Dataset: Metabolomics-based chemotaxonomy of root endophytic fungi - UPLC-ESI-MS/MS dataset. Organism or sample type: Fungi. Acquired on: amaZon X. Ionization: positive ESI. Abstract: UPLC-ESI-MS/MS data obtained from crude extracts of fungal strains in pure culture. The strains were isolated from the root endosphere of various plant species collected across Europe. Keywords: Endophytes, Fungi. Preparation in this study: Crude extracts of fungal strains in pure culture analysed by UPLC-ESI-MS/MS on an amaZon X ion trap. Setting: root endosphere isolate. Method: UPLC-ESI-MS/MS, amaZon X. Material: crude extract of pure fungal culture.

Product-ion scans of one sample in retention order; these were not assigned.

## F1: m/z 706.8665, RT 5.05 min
{"mz_values": [560.281, 398.177, 561.279, 399.180, 562.270, 380.192, 381.170, 366.166, 562.384, 426.181], "intensity_values": [100, 40, 37, 10, 9, 5, 2, 2, 2, 2]}

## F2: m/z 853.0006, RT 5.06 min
{"mz_values": [706.393, 707.401, 398.123, 708.400, 399.055, 709.328, 399.198, 380.137, 708.551, 400.095], "intensity_values": [100, 77, 22, 14, 9, 6, 5, 5, 2, 2]}

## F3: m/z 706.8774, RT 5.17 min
{"mz_values": [560.297, 561.253, 398.199, 399.170, 562.292, 380.174, 400.194, 560.661, 704.345, 381.235], "intensity_values": [100, 43, 39, 12, 6, 5, 3, 2, 2, 2]}

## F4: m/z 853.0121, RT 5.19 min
{"mz_values": [706.401, 707.408, 398.159, 708.441, 399.165, 850.660, 380.168, 561.349, 709.389, 560.228], "intensity_values": [100, 76, 33, 29, 16, 9, 4, 3, 3, 3]}

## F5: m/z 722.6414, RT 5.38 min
{"mz_values": [704.272, 705.284, 704.513, 575.232, 574.235, 413.255, 513.741, 705.698, 358.928, 583.243], "intensity_values": [100, 64, 62, 29, 24, 16, 15, 12, 12, 12]}

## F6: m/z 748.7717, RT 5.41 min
{"mz_values": [688.409, 588.254, 560.290, 689.377, 398.176, 602.328, 589.233, 561.216, 542.426, 618.314], "intensity_values": [100, 71, 71, 41, 37, 26, 25, 24, 17, 17]}

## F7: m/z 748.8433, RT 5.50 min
{"mz_values": [688.379, 560.274, 731.099, 588.138, 689.172, 589.150, 732.401, 733.316, 689.384, 730.109], "intensity_values": [100, 50, 27, 25, 18, 17, 16, 16, 16, 16]}

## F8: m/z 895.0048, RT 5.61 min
{"mz_values": [748.427, 749.454, 750.445, 748.573, 834.481, 860.205, 875.347, 751.406, 380.099, 672.405], "intensity_values": [100, 89, 39, 14, 12, 8, 7, 6, 5, 5]}

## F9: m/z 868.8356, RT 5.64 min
{"mz_values": [722.363, 706.418, 850.145, 465.979, 850.389, 836.659, 786.210, 849.086, 837.242, 705.388], "intensity_values": [100, 98, 84, 57, 51, 38, 36, 33, 30, 29]}

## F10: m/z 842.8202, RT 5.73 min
{"mz_values": [696.419, 423.975, 697.372, 439.957, 441.995, 698.401, 398.175, 375.961, 706.456, 425.014], "intensity_values": [100, 73, 69, 51, 29, 15, 14, 11, 11, 11]}

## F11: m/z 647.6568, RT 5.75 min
{"mz_values": [603.232, 629.243, 604.295, 557.210, 630.258, 601.276, 585.215, 619.266, 575.275, 620.222], "intensity_values": [100, 57, 28, 18, 17, 15, 13, 12, 9, 8]}

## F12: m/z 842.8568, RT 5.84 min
{"mz_values": [696.400, 697.382, 423.969, 441.985, 698.439, 440.002, 375.981, 399.171, 398.189, 794.180], "intensity_values": [100, 85, 54, 29, 18, 16, 15, 13, 12, 8]}

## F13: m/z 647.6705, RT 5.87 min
{"mz_values": [603.234, 629.258, 604.245, 557.151, 630.285, 601.325, 619.278, 602.276, 611.190, 605.239], "intensity_values": [100, 50, 31, 22, 22, 16, 10, 9, 8, 8]}

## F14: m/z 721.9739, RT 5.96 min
{"mz_values": [705.226, 709.835, 396.996, 703.263, 379.025, 439.912, 689.199, 397.158, 415.081, 269.108], "intensity_values": [100, 68, 68, 63, 57, 56, 53, 50, 50, 44]}

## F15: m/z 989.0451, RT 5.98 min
{"mz_values": [603.069, 970.298, 869.416, 969.291, 971.295, 894.175, 951.366, 842.494, 828.102, 586.211], "intensity_values": [100, 85, 82, 74, 67, 65, 63, 59, 54, 53]}

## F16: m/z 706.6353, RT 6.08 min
{"mz_values": [560.253, 603.075, 398.163, 561.155, 561.383, 399.267, 411.022, 669.460, 588.772, 656.805], "intensity_values": [100, 35, 34, 19, 13, 9, 9, 9, 8, 7]}

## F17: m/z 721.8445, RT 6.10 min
{"mz_values": [703.207, 689.189, 431.050, 579.169, 705.029, 702.163, 405.839, 337.951, 280.991, 577.991], "intensity_values": [100, 47, 42, 33, 32, 28, 27, 26, 26, 24]}

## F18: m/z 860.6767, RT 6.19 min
{"mz_values": [441.974, 439.940, 442.955, 440.931, 812.137, 842.207, 424.038, 441.062, 813.248, 843.203], "intensity_values": [100, 58, 12, 11, 3, 3, 3, 3, 2, 2]}

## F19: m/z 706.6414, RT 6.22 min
{"mz_values": [560.235, 561.274, 398.109, 690.132, 686.306, 689.218, 253.022, 606.116, 688.256, 686.928], "intensity_values": [100, 62, 42, 20, 14, 12, 10, 10, 8, 8]}

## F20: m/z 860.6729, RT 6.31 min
{"mz_values": [441.987, 439.928, 442.968, 440.956, 458.086, 425.992, 443.988, 455.984, 841.172, 842.154], "intensity_values": [100, 18, 12, 9, 3, 2, 2, 2, 2, 2]}

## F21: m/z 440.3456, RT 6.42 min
{"mz_values": [389.993, 289.959, 353.883, 420.035, 390.920, 392.064, 392.805, 188.988, 421.125, 320.939], "intensity_values": [100, 45, 41, 31, 23, 22, 21, 19, 16, 14]}

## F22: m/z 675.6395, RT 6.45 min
{"mz_values": [631.256, 657.351, 632.278, 658.216, 585.307, 613.366, 647.349, 603.252, 544.173, 633.289], "intensity_values": [100, 50, 42, 35, 28, 21, 20, 13, 12, 10]}

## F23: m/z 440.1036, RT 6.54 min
{"mz_values": [289.891, 390.012, 353.881, 421.956, 390.987, 337.904, 290.880, 282.899, 354.107, 351.906], "intensity_values": [100, 97, 67, 47, 40, 37, 27, 23, 21, 20]}

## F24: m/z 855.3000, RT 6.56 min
{"mz_values": [437.977, 439.938, 438.964, 389.995, 853.459, 440.922, 455.914, 419.929, 808.234, 853.704], "intensity_values": [100, 70, 19, 15, 12, 9, 4, 4, 4, 3]}

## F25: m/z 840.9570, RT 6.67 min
{"mz_values": [439.940, 423.966, 440.978, 425.001, 437.930, 421.997, 422.958, 793.167, 821.250, 823.209], "intensity_values": [100, 69, 14, 8, 3, 3, 2, 1, 1, 1]}

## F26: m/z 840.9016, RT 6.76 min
{"mz_values": [423.964, 439.936, 424.978, 440.951, 437.919, 425.937, 421.932, 821.330, 805.180, 367.975], "intensity_values": [100, 84, 19, 12, 4, 4, 3, 3, 3, 2]}

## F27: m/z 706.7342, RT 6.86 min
{"mz_values": [560.240, 398.121, 689.277, 672.142, 238.991, 398.962, 399.156, 688.145, 660.115, 500.084], "intensity_values": [100, 35, 20, 13, 10, 9, 9, 9, 9, 8]}

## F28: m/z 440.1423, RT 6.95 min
{"mz_values": [353.876, 309.928, 275.835, 421.897, 261.022, 254.897, 296.817, 420.838, 294.951, 421.678], "intensity_values": [100, 34, 27, 24, 23, 21, 19, 19, 19, 18]}

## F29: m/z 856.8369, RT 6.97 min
{"mz_values": [439.938, 437.991, 455.892, 423.907, 440.945, 454.004, 838.276, 839.122, 438.941, 441.868], "intensity_values": [100, 32, 22, 16, 13, 12, 11, 11, 11, 11]}

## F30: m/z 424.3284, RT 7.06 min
{"mz_values": [380.957, 273.932, 406.029, 280.915, 281.959, 360.816, 223.967, 348.878, 307.898, 261.878], "intensity_values": [100, 96, 81, 46, 38, 31, 25, 23, 22, 21]}

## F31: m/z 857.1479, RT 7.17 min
{"mz_values": [453.983, 423.966, 440.028, 437.976, 455.914, 454.947, 439.014, 441.033, 808.153, 456.948], "intensity_values": [100, 69, 59, 50, 44, 31, 23, 23, 15, 13]}

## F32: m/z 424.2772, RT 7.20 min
{"mz_values": [273.928, 280.273, 257.835, 377.169, 296.803, 322.959, 395.897, 297.060, 368.022, 294.991], "intensity_values": [100, 90, 88, 71, 71, 60, 60, 57, 54, 54]}

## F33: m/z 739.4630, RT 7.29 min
{"mz_values": [703.345, 395.119, 704.335, 721.332, 377.084, 413.091, 722.337, 431.016, 396.137, 720.335], "intensity_values": [100, 56, 48, 37, 30, 24, 23, 21, 15, 10]}

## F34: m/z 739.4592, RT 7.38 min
{"mz_values": [710.116, 336.241, 704.186, 425.835, 703.991, 313.897, 721.745, 703.465, 522.991, 722.302], "intensity_values": [100, 95, 94, 91, 86, 86, 84, 81, 78, 77]}

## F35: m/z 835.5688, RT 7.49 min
{"mz_values": [672.174, 673.165, 630.140, 444.979, 485.998, 648.154, 443.975, 816.342, 817.359, 318.937], "intensity_values": [100, 43, 32, 32, 30, 29, 26, 24, 23, 20]}

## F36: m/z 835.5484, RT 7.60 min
{"mz_values": [817.118, 816.321, 318.866, 443.963, 672.269, 673.174, 462.454, 344.963, 817.376, 819.453], "intensity_values": [100, 66, 63, 62, 59, 47, 45, 42, 41, 39]}

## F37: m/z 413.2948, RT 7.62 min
{"mz_values": [350.928, 227.031, 353.115, 355.741, 351.123, 350.043], "intensity_values": [100, 73, 55, 48, 48, 3]}

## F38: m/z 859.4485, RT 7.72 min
{"mz_values": [709.006, 672.936, 841.453, 828.288, 400.898, 704.147, 841.075, 842.285, 674.225, 812.213], "intensity_values": [100, 89, 86, 82, 81, 78, 77, 76, 72, 71]}

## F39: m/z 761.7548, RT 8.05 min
{"mz_values": [388.977, 575.170, 576.182, 390.022, 599.239, 577.172, 391.002, 395.038, 600.375, 413.026], "intensity_values": [100, 76, 23, 15, 7, 4, 3, 2, 2, 2]}

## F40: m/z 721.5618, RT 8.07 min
{"mz_values": [517.055, 354.933, 703.290, 499.114, 372.975, 295.012, 704.268, 518.103, 541.192, 354.077], "intensity_values": [100, 54, 52, 49, 43, 31, 24, 23, 20, 18]}

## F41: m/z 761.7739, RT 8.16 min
{"mz_values": [388.995, 575.195, 389.997, 576.149, 599.298, 699.347, 577.166, 701.348, 391.025, 515.182], "intensity_values": [100, 67, 19, 18, 8, 6, 5, 3, 3, 3]}

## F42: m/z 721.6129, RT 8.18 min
{"mz_values": [499.098, 517.091, 703.293, 355.023, 295.017, 500.135, 481.132, 337.082, 518.133, 373.077], "intensity_values": [100, 91, 39, 35, 24, 20, 17, 15, 14, 9]}

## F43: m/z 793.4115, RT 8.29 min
{"mz_values": [630.110, 631.075, 278.806, 629.677, 485.918, 486.991, 420.893, 612.179, 759.315, 759.136], "intensity_values": [100, 28, 14, 14, 13, 11, 11, 10, 10, 9]}

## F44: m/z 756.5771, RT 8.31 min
{"mz_values": [721.324, 372.813, 739.243, 722.138, 722.363, 542.110, 704.349, 559.192, 720.381, 517.150], "intensity_values": [100, 39, 37, 26, 26, 24, 21, 20, 18, 17]}

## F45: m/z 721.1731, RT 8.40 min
{"mz_values": [517.021, 499.136, 703.307, 539.150, 312.044, 337.086, 702.042, 704.148, 517.948, 515.991], "intensity_values": [100, 90, 55, 44, 44, 38, 37, 37, 36, 35]}

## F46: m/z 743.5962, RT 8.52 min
{"mz_values": [575.212, 388.956, 576.183, 389.951, 577.173, 540.328, 557.144, 557.960, 724.166, 725.213], "intensity_values": [100, 62, 26, 16, 5, 4, 3, 3, 3, 3]}

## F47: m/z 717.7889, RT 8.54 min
{"mz_values": [344.953, 531.105, 699.283, 701.256, 532.189, 505.212, 655.351, 555.209, 345.943, 471.115], "intensity_values": [100, 80, 24, 21, 19, 14, 13, 13, 13, 12]}

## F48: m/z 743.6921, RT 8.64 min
{"mz_values": [575.210, 388.995, 576.176, 389.986, 577.180, 226.994, 390.978, 581.125, 413.160, 582.271], "intensity_values": [100, 88, 32, 16, 6, 3, 3, 2, 2, 2]}

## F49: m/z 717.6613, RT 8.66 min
{"mz_values": [531.090, 348.836, 599.929, 699.271, 523.241, 684.118, 673.241, 344.975, 541.837, 326.684], "intensity_values": [100, 75, 73, 70, 69, 61, 58, 57, 54, 53]}

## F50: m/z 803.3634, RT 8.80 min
{"mz_values": [615.281, 429.026, 394.980, 581.238, 431.017, 413.069, 597.268, 617.220, 410.990, 598.291], "intensity_values": [100, 69, 56, 56, 39, 32, 31, 31, 31, 30]}

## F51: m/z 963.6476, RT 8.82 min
{"mz_values": [875.456, 876.398, 402.953, 404.962, 591.234, 589.132, 777.373, 503.007, 582.196, 775.334], "intensity_values": [100, 75, 39, 38, 32, 30, 30, 29, 26, 21]}

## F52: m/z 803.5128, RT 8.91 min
{"mz_values": [430.974, 617.187, 431.974, 618.210, 743.333, 429.026, 615.297, 581.242, 371.016, 433.039], "intensity_values": [100, 47, 17, 14, 12, 10, 9, 9, 8, 6]}

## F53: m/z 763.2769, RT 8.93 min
{"mz_values": [743.386, 557.123, 559.149, 744.381, 541.097, 539.256, 558.152, 583.210, 370.891, 337.033], "intensity_values": [100, 54, 50, 46, 36, 31, 26, 25, 23, 23]}

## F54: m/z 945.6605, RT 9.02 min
{"mz_values": [777.355, 388.981, 759.378, 575.234, 573.206, 386.954, 404.997, 579.252, 760.400, 591.178], "intensity_values": [100, 64, 61, 56, 48, 38, 38, 33, 32, 29]}

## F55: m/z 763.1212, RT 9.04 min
{"mz_values": [743.312, 557.145, 744.389, 539.179, 372.941, 558.054, 370.979, 726.427, 745.308, 540.252], "intensity_values": [100, 95, 53, 37, 28, 24, 21, 20, 19, 17]}

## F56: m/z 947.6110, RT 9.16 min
{"mz_values": [575.227, 389.009, 761.409, 581.288, 777.362, 576.210, 762.374, 389.990, 778.353, 582.308], "intensity_values": [100, 78, 67, 39, 38, 32, 25, 12, 12, 11]}

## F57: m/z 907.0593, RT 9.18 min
{"mz_values": [889.469, 541.196, 523.085, 517.157, 355.037, 887.460, 373.033, 515.113, 372.742, 499.125], "intensity_values": [100, 90, 70, 60, 53, 52, 45, 43, 34, 34]}

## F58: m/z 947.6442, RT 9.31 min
{"mz_values": [575.221, 389.005, 761.445, 762.343, 576.222, 581.278, 389.981, 785.477, 395.143, 763.365], "intensity_values": [100, 96, 78, 30, 30, 29, 15, 15, 13, 9]}

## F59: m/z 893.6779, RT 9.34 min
{"mz_values": [857.431, 519.229, 713.329, 527.122, 523.128, 485.040, 340.845, 875.489, 508.104, 525.976], "intensity_values": [100, 99, 93, 92, 83, 81, 79, 77, 76, 76]}

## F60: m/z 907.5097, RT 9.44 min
{"mz_values": [517.097, 541.133, 889.438, 523.093, 499.078, 354.995, 373.035, 372.733, 727.350, 337.050], "intensity_values": [100, 100, 86, 51, 45, 40, 27, 25, 23, 18]}

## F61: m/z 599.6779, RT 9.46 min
{"mz_values": [413.061, 395.061, 396.030, 414.041, 227.005, 537.276, 539.310, 415.015, 351.081, 538.258], "intensity_values": [100, 92, 25, 21, 20, 19, 7, 5, 5, 5]}

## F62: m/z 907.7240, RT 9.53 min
{"mz_values": [889.479, 517.126, 685.274, 355.046, 499.140, 373.019, 703.321, 541.185, 523.151, 727.397], "intensity_values": [100, 98, 74, 67, 63, 61, 54, 52, 44, 34]}

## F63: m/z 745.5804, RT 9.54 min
{"mz_values": [541.244, 727.397, 355.045, 523.117, 372.775, 337.064, 728.305, 542.220, 373.084, 540.635], "intensity_values": [100, 64, 38, 30, 29, 25, 20, 18, 13, 9]}

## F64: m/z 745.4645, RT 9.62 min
{"mz_values": [541.179, 523.141, 727.354, 725.388, 355.045, 337.049, 373.001, 726.392, 542.172, 372.735], "intensity_values": [100, 81, 74, 65, 57, 50, 35, 29, 23, 20]}

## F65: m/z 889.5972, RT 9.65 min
{"mz_values": [523.212, 337.029, 499.047, 871.381, 872.419, 505.153, 517.066, 355.082, 703.234, 524.224], "intensity_values": [100, 74, 62, 42, 32, 30, 29, 20, 20, 18]}

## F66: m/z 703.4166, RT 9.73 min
{"mz_values": [685.283, 686.264, 667.255, 668.411, 523.202, 481.066, 541.166, 499.076, 683.204, 683.449], "intensity_values": [100, 35, 15, 8, 8, 8, 7, 6, 5, 4]}

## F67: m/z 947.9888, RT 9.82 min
{"mz_values": [575.205, 389.002, 761.410, 581.297, 762.379, 576.219, 785.444, 885.558, 395.082, 390.020], "intensity_values": [100, 85, 75, 40, 28, 25, 19, 13, 13, 13]}

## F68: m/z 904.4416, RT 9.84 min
{"mz_values": [531.154, 717.371, 344.967, 581.295, 718.365, 532.149, 741.421, 395.085, 582.243, 725.259], "intensity_values": [100, 79, 53, 45, 28, 20, 14, 13, 12, 10]}

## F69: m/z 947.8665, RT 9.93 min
{"mz_values": [575.183, 388.993, 761.403, 581.298, 777.328, 762.357, 576.204, 582.294, 778.387, 785.505], "intensity_values": [100, 78, 75, 47, 30, 30, 30, 19, 19, 19]}

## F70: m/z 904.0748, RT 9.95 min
{"mz_values": [531.067, 717.342, 344.926, 581.277, 718.341, 582.233, 532.102, 867.335, 546.836, 345.888], "intensity_values": [100, 98, 46, 43, 31, 17, 17, 16, 15, 12]}

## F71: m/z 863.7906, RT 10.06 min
{"mz_values": [683.291, 845.426, 684.315, 473.066, 659.301, 337.068, 355.075, 846.386, 641.310, 523.264], "intensity_values": [100, 66, 24, 19, 16, 15, 14, 13, 13, 12]}

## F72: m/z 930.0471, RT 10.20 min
{"mz_values": [761.429, 762.363, 389.023, 575.206, 563.252, 576.203, 763.351, 389.967, 564.264, 395.015], "intensity_values": [100, 34, 30, 28, 9, 8, 7, 6, 2, 2]}

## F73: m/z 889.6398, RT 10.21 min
{"mz_values": [517.093, 499.097, 523.148, 871.381, 354.792, 505.153, 709.246, 522.535, 500.072, 518.165], "intensity_values": [100, 61, 49, 32, 19, 18, 14, 10, 10, 9]}

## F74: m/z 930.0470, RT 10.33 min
{"mz_values": [761.415, 762.362, 389.004, 575.224, 759.492, 563.299, 763.350, 576.217, 760.483, 743.395], "intensity_values": [100, 40, 34, 33, 17, 13, 11, 8, 7, 7]}

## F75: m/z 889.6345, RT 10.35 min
{"mz_values": [517.114, 499.096, 719.383, 523.061, 718.339, 871.392, 720.334, 505.171, 708.071, 522.348], "intensity_values": [100, 69, 58, 34, 26, 24, 16, 15, 14, 11]}

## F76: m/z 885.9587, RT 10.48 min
{"mz_values": [717.445, 344.909, 531.150, 718.294, 865.932, 859.491, 345.920, 867.520, 804.088, 719.377], "intensity_values": [100, 59, 35, 21, 18, 16, 14, 13, 13, 13]}

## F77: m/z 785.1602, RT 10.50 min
{"mz_values": [597.289, 581.286, 411.070, 395.057, 579.220, 599.276, 765.412, 582.295, 413.048, 598.178], "intensity_values": [100, 91, 64, 63, 42, 41, 37, 30, 27, 23]}

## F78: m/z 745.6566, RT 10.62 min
{"mz_values": [541.195, 727.378, 523.160, 372.988, 542.203, 337.044, 355.001, 728.268, 372.335, 354.756], "intensity_values": [100, 54, 44, 33, 29, 27, 26, 16, 14, 13]}

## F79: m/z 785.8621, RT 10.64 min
{"mz_values": [599.290, 581.281, 413.091, 395.080, 600.277, 582.271, 414.075, 396.097, 723.452, 601.311], "intensity_values": [100, 99, 79, 60, 30, 30, 15, 14, 7, 7]}

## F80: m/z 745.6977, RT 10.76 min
{"mz_values": [727.389, 355.008, 541.113, 523.212, 373.017, 337.057, 728.398, 338.083, 524.017, 354.360], "intensity_values": [100, 97, 86, 65, 56, 47, 29, 20, 13, 12]}

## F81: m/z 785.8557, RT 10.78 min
{"mz_values": [599.317, 581.252, 413.068, 395.064, 582.269, 600.273, 396.063, 414.084, 437.079, 601.329], "intensity_values": [100, 92, 77, 64, 30, 28, 13, 13, 7, 7]}

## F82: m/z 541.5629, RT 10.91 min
{"mz_values": [523.191, 187.012, 337.064, 524.143, 169.034, 354.956, 336.651, 338.027, 151.036, 170.015], "intensity_values": [100, 31, 22, 20, 18, 18, 5, 4, 4, 3]}

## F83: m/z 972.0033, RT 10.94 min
{"mz_values": [803.417, 804.419, 430.987, 617.240, 805.394, 432.019, 563.230, 618.195, 911.485, 744.356], "intensity_values": [100, 47, 39, 27, 12, 10, 8, 7, 5, 4]}

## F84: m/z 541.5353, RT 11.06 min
{"mz_values": [523.176, 186.972, 200.085, 169.007, 354.965, 228.866, 319.679, 337.260, 357.213, 355.136], "intensity_values": [100, 53, 30, 24, 21, 14, 12, 12, 11, 11]}

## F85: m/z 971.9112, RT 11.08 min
{"mz_values": [803.434, 430.956, 911.489, 852.571, 804.455, 642.366, 431.247, 913.653, 906.428, 617.211], "intensity_values": [100, 54, 45, 43, 40, 36, 36, 34, 30, 29]}

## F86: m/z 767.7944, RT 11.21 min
{"mz_values": [599.295, 413.082, 600.277, 563.241, 395.103, 414.070, 564.186, 396.096, 765.458, 377.026], "intensity_values": [100, 43, 34, 34, 21, 14, 9, 7, 6, 5]}

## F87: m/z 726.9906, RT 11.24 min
{"mz_values": [541.086, 290.943, 523.143, 354.981, 663.411, 709.440, 540.601, 540.264, 291.874, 707.337], "intensity_values": [100, 60, 54, 31, 29, 28, 22, 21, 18, 18]}

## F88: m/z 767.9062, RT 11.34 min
{"mz_values": [599.280, 563.259, 600.266, 413.101, 395.077, 564.263, 414.127, 601.319, 376.999, 396.060], "intensity_values": [100, 40, 37, 36, 27, 11, 11, 9, 4, 4]}

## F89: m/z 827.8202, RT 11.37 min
{"mz_values": [641.350, 623.326, 767.458, 437.058, 413.079, 642.322, 581.318, 768.471, 624.320, 377.090], "intensity_values": [100, 68, 58, 42, 41, 34, 23, 22, 19, 16]}

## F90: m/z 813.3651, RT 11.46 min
{"mz_values": [609.338, 597.314, 423.091, 610.330, 607.326, 413.103, 599.306, 411.091, 395.071, 424.075], "intensity_values": [100, 67, 51, 40, 35, 34, 34, 33, 24, 16]}

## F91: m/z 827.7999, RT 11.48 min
{"mz_values": [541.009, 727.303, 523.166, 354.935, 726.054, 541.230, 767.476, 542.120, 726.655, 539.941], "intensity_values": [100, 37, 23, 19, 17, 14, 14, 12, 12, 11]}

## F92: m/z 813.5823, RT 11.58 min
{"mz_values": [599.321, 609.358, 413.117, 423.100, 600.275, 395.083, 610.314, 424.086, 414.061, 396.058], "intensity_values": [100, 92, 55, 50, 34, 33, 27, 12, 10, 8]}

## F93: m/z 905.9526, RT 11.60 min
{"mz_values": [701.402, 599.307, 785.450, 515.187, 702.400, 413.053, 600.315, 395.118, 786.450, 516.182], "intensity_values": [100, 92, 61, 61, 43, 41, 31, 26, 25, 16]}

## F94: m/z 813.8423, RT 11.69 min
{"mz_values": [609.343, 599.334, 413.093, 423.121, 610.306, 395.094, 642.321, 600.312, 809.473, 641.349], "intensity_values": [100, 71, 65, 50, 32, 25, 23, 19, 16, 14]}

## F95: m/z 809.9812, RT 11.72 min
{"mz_values": [641.306, 605.321, 413.099, 749.442, 642.318, 581.273, 437.082, 606.249, 750.485, 419.057], "intensity_values": [100, 63, 41, 38, 36, 26, 24, 22, 10, 10]}

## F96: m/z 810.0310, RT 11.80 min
{"mz_values": [641.349, 605.298, 642.314, 609.336, 711.408, 749.438, 581.307, 395.094, 413.104, 606.228], "intensity_values": [100, 48, 37, 30, 27, 25, 23, 19, 17, 13]}

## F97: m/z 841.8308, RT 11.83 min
{"mz_values": [654.226, 655.260, 610.267, 781.618, 641.356, 425.980, 743.066, 604.647, 656.479, 610.427], "intensity_values": [100, 41, 26, 24, 23, 21, 21, 20, 20, 19]}

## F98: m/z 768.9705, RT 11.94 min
{"mz_values": [555.231, 609.327, 423.082, 369.063, 395.018, 556.278, 610.281, 424.099, 599.212, 370.046], "intensity_values": [100, 88, 45, 33, 29, 28, 16, 14, 8, 6]}

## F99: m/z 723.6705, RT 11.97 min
{"mz_values": [555.145, 369.022, 563.188, 395.006, 564.225, 556.195, 555.328, 640.043, 396.014, 243.991], "intensity_values": [100, 46, 44, 27, 25, 24, 23, 12, 12, 9]}

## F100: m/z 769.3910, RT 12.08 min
{"mz_values": [609.329, 555.255, 423.077, 395.048, 610.347, 397.005, 556.261, 369.017, 424.141, 396.092], "intensity_values": [100, 76, 62, 44, 32, 29, 23, 21, 17, 14]}
